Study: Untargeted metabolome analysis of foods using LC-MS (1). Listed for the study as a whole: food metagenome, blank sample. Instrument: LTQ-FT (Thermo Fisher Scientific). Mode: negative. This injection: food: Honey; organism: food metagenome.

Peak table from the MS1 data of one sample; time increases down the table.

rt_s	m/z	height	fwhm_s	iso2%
2871	690.513	8.1e3	17	-
2874	225.060	3.9e4	10	-
2876	387.162	6.8e3	22	-
2879	525.213	2.4e4	20	4
2879	690.534	8.1e3	15	-
2879	531.144	6.6e3	20	-
2881	225.060	4.0e4	12	-
2886	489.265	8.9e3	22	-
2886	613.823	7.2e3	22	-
2891	387.111	9.1e3	22	-
2891	690.562	7.6e3	12	-
2891	613.835	7.3e3	7	-
2893	179.055	2.7e4	69	-
2896	225.060	4.3e4	12	-
2898	459.182	1.3e4	20	-
2898	351.090	9.9e3	162	-
2898	690.514	7.8e3	17	-
2898	613.794	7.5e3	15	-
2901	630.237	1.5e4	20	-
2901	285.132	1.4e4	17	-
2901	340.116	1.4e4	25	-
2903	409.162	1.6e4	8	-
2903	789.172	6.4e3	25	-
2906	613.804	9.2e3	25	-
2906	690.530	9.2e3	20	-
2906	252.097	7.4e3	12	-
2906	552.426	6.2e3	22	-
2908	225.060	4.0e4	25	-
2908	428.167	1.4e4	27	-
2911	387.111	1.0e4	379	-
2911	690.566	6.9e3	17	-
2913	467.208	1.8e4	15	-
2918	393.173	6.9e3	15	-
2918	349.126	6.5e3	27	-
2920	394.607	5.9e3	31	-
2923	691.307	3.2e4	15	-
2923	179.055	2.7e4	41	-
2923	179.055	2.3e4	22	-
2923	687.261	2.3e4	20	-
2923	489.265	1.1e4	15	-
2923	693.323	6.6e3	17	-
2928	452.167	6.4e3	24	-
2930	552.447	6.0e3	10	-
2933	711.203	8.5e3	19	-
2933	789.191	8.5e3	46	-
2935	625.278	3.9e4	22	-
2935	225.060	3.8e4	20	-
2935	627.293	1.9e4	19	-
2935	457.167	1.7e4	19	27
2935	325.127	1.7e4	19	-
2935	531.144	1.5e4	19	-
2935	613.817	1.1e4	29	-
2935	690.542	1.1e4	20	-
2935	552.435	7.7e3	12	-
2935	789.173	7.3e3	12	-
2938	621.231	3.7e4	22	11
2938	613.810	1.1e4	12	-
2938	783.279	7.6e3	22	-
2938	603.222	7.3e3	22	-
2938	394.601	6.3e3	15	-
2940	1251.572	6.5e3	17	-
2942	613.828	1.1e4	24	-
2942	341.106	7.7e3	122	-
2942	424.963	6.3e3	9	-
2949	463.120	1.0e4	17	-
2952	342.095	1.7e4	29	-
2952	711.385	6.8e3	14	-
2954	523.234	1.3e4	17	-
2959	428.167	1.6e4	30	-
2959	613.795	8.7e3	15	-
2959	608.227	6.7e3	25	-
2962	361.147	2.8e4	15	-
2964	287.054	7.3e3	22	-
2967	452.167	6.7e3	22	-
2967	789.179	6.5e3	20	-
2967	552.432	6.0e3	15	-
2969	179.055	2.5e4	44	-
2969	179.055	1.9e4	27	-
2969	613.811	8.6e3	15	-
2969	873.432	6.9e3	30	-
2974	613.783	6.9e3	15	-
2976	179.055	2.4e4	12	-
2979	225.060	3.7e4	61	-
2987	531.144	1.1e4	20	-
2989	489.265	1.3e4	27	-
2989	501.192	1.0e4	30	-
2989	322.135	7.0e3	29	-
2992	285.132	2.6e4	8	-
2992	1019.485	1.4e4	15	21
2994	286.136	8.9e3	10	-
2997	321.132	3.9e4	27	-
2999	561.263	3.3e4	19	7
2999	585.284	1.3e4	22	-
3001	690.516	9.3e3	46	-
3001	613.797	9.3e3	24	-
3001	275.104	8.3e3	19	33
3001	789.160	6.9e3	15	-
3004	521.269	1.0e4	17	-
3004	347.241	7.2e3	22	-
3006	587.300	2.0e4	17	-
3006	690.544	8.1e3	14	-
3006	613.819	7.3e3	12	-
3006	689.277	7.1e3	22	-
3008	527.228	8.9e3	19	-
3011	427.175	1.3e4	17	-
3011	789.187	6.0e3	14	-
3013	370.104	1.5e4	81	-
3016	613.808	7.0e3	19	-
3021	341.106	7.4e3	49	-
3021	613.828	7.1e3	18	-
3023	531.144	2.9e4	20	-
3023	711.203	1.9e4	20	-
3026	179.055	2.5e4	23	-
3028	281.137	1.2e4	42	-
3028	461.198	7.8e3	25	-
3031	545.212	3.4e4	17	-
3033	690.522	9.7e3	32	-
3033	789.164	6.7e3	70	-
3038	225.060	3.7e4	25	-
3038	363.163	8.9e3	17	-
3038	699.276	7.3e3	20	-
3038	552.421	6.1e3	32	-
3041	693.214	1.8e4	20	8
3041	703.214	6.4e3	12	-
3048	179.055	2.5e4	37	-
3048	452.167	1.3e4	39	-
3058	690.504	7.6e3	15	-
3058	613.785	7.4e3	22	-
3058	789.150	6.0e3	17	-
3060	825.412	1.5e4	15	10
3065	491.281	6.8e3	47	-
3065	549.239	6.6e3	15	-
3067	493.296	1.1e4	23	-
3067	359.132	1.0e4	15	-
3067	613.803	6.9e3	25	-
3073	690.528	8.2e3	40	-
3078	351.090	8.4e3	38	-
3083	531.144	2.0e4	20	4
3083	690.536	8.4e3	18	-
3083	613.812	8.2e3	30	-
3085	179.055	2.4e4	79	-
3085	789.179	6.4e3	20	-
3093	644.252	1.8e4	32	8
3095	370.104	1.6e4	166	-
3098	693.214	1.6e4	19	9
3098	493.296	1.4e4	35	-
3098	690.558	9.0e3	19	-
3098	613.835	8.1e3	9	-
3098	389.178	6.4e3	32	-
3098	789.205	6.3e3	19	-
3100	375.199	7.2e3	17	-
3102	613.825	7.7e3	29	-
3105	347.168	1.0e4	27	-
3107	257.138	6.0e3	22	-
3109	639.184	6.5e3	15	-
3114	411.190	9.5e3	18	-
3114	591.250	7.9e3	18	-
3117	452.167	1.7e4	28	-
3117	681.260	6.9e3	18	-
3122	549.286	1.4e4	16	-
3122	613.801	7.1e3	21	-
3125	459.182	8.3e3	21	-
3125	690.524	7.2e3	23	-
3130	179.055	2.3e4	65	-
3130	371.194	1.3e4	15	-
3130	341.106	7.7e3	131	-
3132	351.090	8.2e3	170	-
3135	225.060	3.2e4	31	-
3135	874.427	1.6e4	16	9
3135	847.409	1.2e4	16	26
3135	347.241	1.1e4	21	-
3135	545.212	9.3e3	18	-
3135	690.504	8.0e3	15	-
3135	613.783	7.5e3	13	-
3138	811.434	1.1e4	18	-
3138	613.792	7.8e3	46	-
3143	463.250	1.0e4	71	-
3145	531.238	1.1e4	15	-
3148	1089.524	1.1e4	15	24
3150	427.175	6.9e3	18	-
3155	179.055	2.2e4	43	-
3155	409.162	1.1e4	18	-
3158	491.281	1.4e4	23	-
3158	317.064	1.2e4	23	-
3163	690.530	8.1e3	36	-
3163	613.809	7.7e3	36	-
3163	789.175	6.0e3	56	-
3168	225.060	2.6e4	38	-
3168	614.242	1.9e4	20	-
3168	613.802	7.5e3	30	-
3168	391.194	7.3e3	20	-
3171	179.055	2.1e4	56	-
3171	519.108	7.7e3	15	-
3176	377.215	2.0e4	18	-
3176	379.163	6.6e3	15	-
3178	644.252	3.6e4	46	7
3186	231.159	9.8e3	18	-
3186	411.219	7.7e3	18	-
3186	690.541	7.1e3	21	-
3186	613.817	7.0e3	30	-
